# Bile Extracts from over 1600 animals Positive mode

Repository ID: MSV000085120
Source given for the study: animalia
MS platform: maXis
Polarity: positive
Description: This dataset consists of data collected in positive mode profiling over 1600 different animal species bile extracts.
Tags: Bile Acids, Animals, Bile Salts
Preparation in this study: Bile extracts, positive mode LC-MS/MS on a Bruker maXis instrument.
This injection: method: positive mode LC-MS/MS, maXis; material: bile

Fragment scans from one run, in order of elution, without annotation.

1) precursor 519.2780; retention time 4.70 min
126.019: 61
148.003: 669
201.162: 121
208.063: 105
215.178: 60
339.267: 161
464.280: 568
465.285: 190
466.287: 65
486.264: 999
487.271: 126
502.229: 256
503.230: 63
504.273: 254

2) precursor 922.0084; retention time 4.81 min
104.110: 61
138.053: 38
184.072: 45
265.184: 38
301.129: 41
336.214: 40
470.217: 37
470.289: 72
471.301: 54
504.240: 40
538.250: 82
544.274: 118
561.265: 37
922.020: 999

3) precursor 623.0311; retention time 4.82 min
289.945: 92
331.952: 112
351.956: 116
393.968: 269
413.976: 165
415.971: 171
455.987: 250
457.983: 74
475.994: 270
477.992: 468
540.006: 999
541.011: 166
558.017: 381
623.033: 919

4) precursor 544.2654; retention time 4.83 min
104.110: 66
151.088: 42
180.075: 46
184.072: 98
215.111: 70
227.149: 44
237.115: 44
337.253: 45
428.257: 52
429.288: 54
456.220: 65
511.272: 40
527.210: 44
544.263: 999

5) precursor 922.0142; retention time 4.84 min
311.195: 71
426.298: 144
470.273: 309
471.272: 103
471.298: 99
492.256: 77
502.322: 79
514.236: 66
538.266: 61
544.265: 95
789.967: 61
791.009: 58
825.424: 59
922.020: 999

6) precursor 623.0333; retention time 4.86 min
289.943: 99
331.954: 114
351.963: 71
393.973: 252
413.971: 136
415.972: 162
455.992: 172
457.980: 66
475.993: 280
477.989: 437
540.008: 999
541.004: 153
558.017: 300
623.033: 957

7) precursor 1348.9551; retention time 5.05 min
414.298: 588
415.301: 168
416.304: 23
432.309: 999
433.312: 283
434.316: 40
450.319: 721
451.323: 199
452.327: 33
881.627: 12
899.635: 261
900.639: 155
901.643: 50
902.643: 10

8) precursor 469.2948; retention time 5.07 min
158.080: 117
161.131: 108
175.144: 121
201.162: 244
215.179: 112
321.257: 160
339.262: 351
340.266: 99
395.251: 187
413.283: 99
414.299: 999
415.302: 383
432.312: 88
454.286: 200

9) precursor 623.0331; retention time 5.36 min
289.943: 80
331.955: 143
351.961: 114
393.968: 265
413.978: 142
415.971: 147
455.988: 242
457.984: 83
475.994: 243
477.989: 399
540.005: 999
541.011: 137
558.017: 335
623.031: 983

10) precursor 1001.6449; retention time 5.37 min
104.107: 408
184.073: 944
452.238: 195
483.290: 112
516.315: 123
534.310: 455
535.334: 192
552.334: 463
553.331: 128
983.596: 178
983.643: 161
984.643: 100
985.628: 89
1001.644: 999

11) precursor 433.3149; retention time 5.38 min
105.069: 89
107.085: 427
111.039: 74
119.085: 999
129.054: 72
135.078: 701
136.079: 104
145.100: 76
147.118: 124
161.133: 89
163.112: 72
213.163: 81
215.178: 110
321.259: 78

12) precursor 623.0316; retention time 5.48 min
331.951: 143
351.956: 125
373.966: 67
393.970: 228
413.974: 111
415.976: 143
455.986: 196
457.986: 94
475.992: 190
477.989: 385
540.007: 992
541.009: 108
558.018: 338
623.031: 999

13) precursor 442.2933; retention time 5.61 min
159.080: 87
163.147: 87
169.110: 87
173.128: 108
184.073: 175
185.132: 87
199.153: 102
201.168: 111
213.163: 162
337.249: 119
369.271: 424
370.269: 112
396.276: 93
442.292: 999

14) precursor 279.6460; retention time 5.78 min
104.106: 630
112.988: 194
125.000: 134
149.013: 124
181.027: 117
184.071: 999
185.058: 265
203.069: 416
204.074: 121
216.976: 250
228.978: 216
240.101: 260
244.028: 130
246.988: 108

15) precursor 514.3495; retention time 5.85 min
146.980: 24
176.115: 17
184.074: 92
208.062: 15
211.143: 15
243.181: 17
251.124: 17
313.272: 29
336.077: 16
459.252: 56
472.307: 111
473.305: 46
504.241: 21
514.351: 999

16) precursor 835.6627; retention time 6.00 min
355.051: 90
364.062: 484
365.065: 49
373.063: 340
509.087: 999
509.587: 595
510.091: 200
510.585: 56
511.076: 53
518.093: 520
518.596: 382
519.101: 55
529.602: 98
530.096: 62

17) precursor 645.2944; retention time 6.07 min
104.104: 67
126.053: 33
184.072: 174
301.208: 312
302.224: 90
317.208: 43
319.138: 36
319.221: 999
320.180: 53
320.230: 260
322.278: 42
349.059: 578
350.062: 112
355.250: 38

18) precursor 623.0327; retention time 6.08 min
184.070: 126
289.943: 71
331.952: 119
351.959: 66
393.969: 229
413.974: 131
415.969: 128
455.978: 146
475.988: 168
477.984: 392
540.004: 999
541.008: 105
558.017: 279
623.031: 809

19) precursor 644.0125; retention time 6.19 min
140.071: 31
184.070: 194
188.092: 61
315.196: 40
317.207: 999
318.214: 208
321.181: 31
321.238: 32
339.274: 30
341.301: 110
342.304: 45
349.053: 93
560.332: 45
644.007: 32

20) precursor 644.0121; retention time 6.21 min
168.963: 63
184.070: 342
185.067: 62
188.095: 238
206.092: 63
305.205: 60
317.207: 999
318.205: 212
341.299: 175
343.310: 62
349.220: 161
351.248: 65
369.206: 80
560.285: 69

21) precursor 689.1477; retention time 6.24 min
104.107: 46
184.070: 480
345.192: 47
346.202: 53
349.054: 428
349.234: 999
350.055: 93
350.211: 112
350.240: 230
351.234: 63
363.074: 699
364.079: 212
365.130: 225
366.150: 52

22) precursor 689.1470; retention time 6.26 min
134.999: 60
184.035: 75
184.072: 999
339.293: 84
349.058: 361
349.234: 680
350.059: 64
350.231: 219
359.194: 67
363.072: 761
364.076: 121
364.266: 56
365.100: 129
366.140: 59

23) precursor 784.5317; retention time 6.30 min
104.105: 97
124.998: 92
184.014: 85
184.070: 999
185.077: 81
283.110: 60
333.219: 123
335.214: 191
337.243: 65
414.277: 98
447.726: 81
472.313: 150
492.326: 72
782.443: 87

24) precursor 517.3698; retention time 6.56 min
117.074: 11
174.081: 12
184.074: 100
265.252: 11
301.132: 16
321.206: 15
339.243: 12
459.219: 20
517.369: 999

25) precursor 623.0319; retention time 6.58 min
184.074: 219
287.948: 87
331.944: 127
351.961: 98
393.972: 269
413.974: 177
415.969: 159
455.990: 142
475.992: 267
477.988: 425
540.005: 999
541.012: 179
558.017: 332
623.034: 876

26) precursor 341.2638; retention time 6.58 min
152.064: 71
163.112: 41
177.127: 54
184.071: 86
201.012: 44
233.150: 43
264.237: 54
322.270: 40
327.078: 128
341.262: 999

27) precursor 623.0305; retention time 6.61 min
184.072: 123
289.934: 83
331.953: 112
351.962: 120
393.968: 239
413.973: 151
415.977: 117
455.989: 187
475.992: 230
477.988: 424
540.005: 932
541.010: 95
558.018: 356
623.032: 999

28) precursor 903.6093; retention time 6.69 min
134.973: 50
134.999: 68
184.041: 77
184.074: 472
185.074: 91
414.285: 52
449.159: 48
454.250: 187
454.287: 210
455.296: 165
472.305: 371
473.306: 124
644.023: 50
903.609: 999

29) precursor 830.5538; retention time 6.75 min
146.981: 49
184.072: 901
185.078: 85
647.253: 48
647.489: 999
648.409: 91
648.460: 328
648.493: 432
649.487: 99
771.382: 83
771.480: 824
772.492: 300
773.476: 83
830.551: 383

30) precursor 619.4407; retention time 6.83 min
184.074: 104
289.942: 71
331.955: 76
391.974: 40
393.972: 167
413.979: 121
415.971: 67
455.985: 96
475.992: 120
477.987: 237
540.007: 544
541.003: 69
558.014: 236
619.438: 999
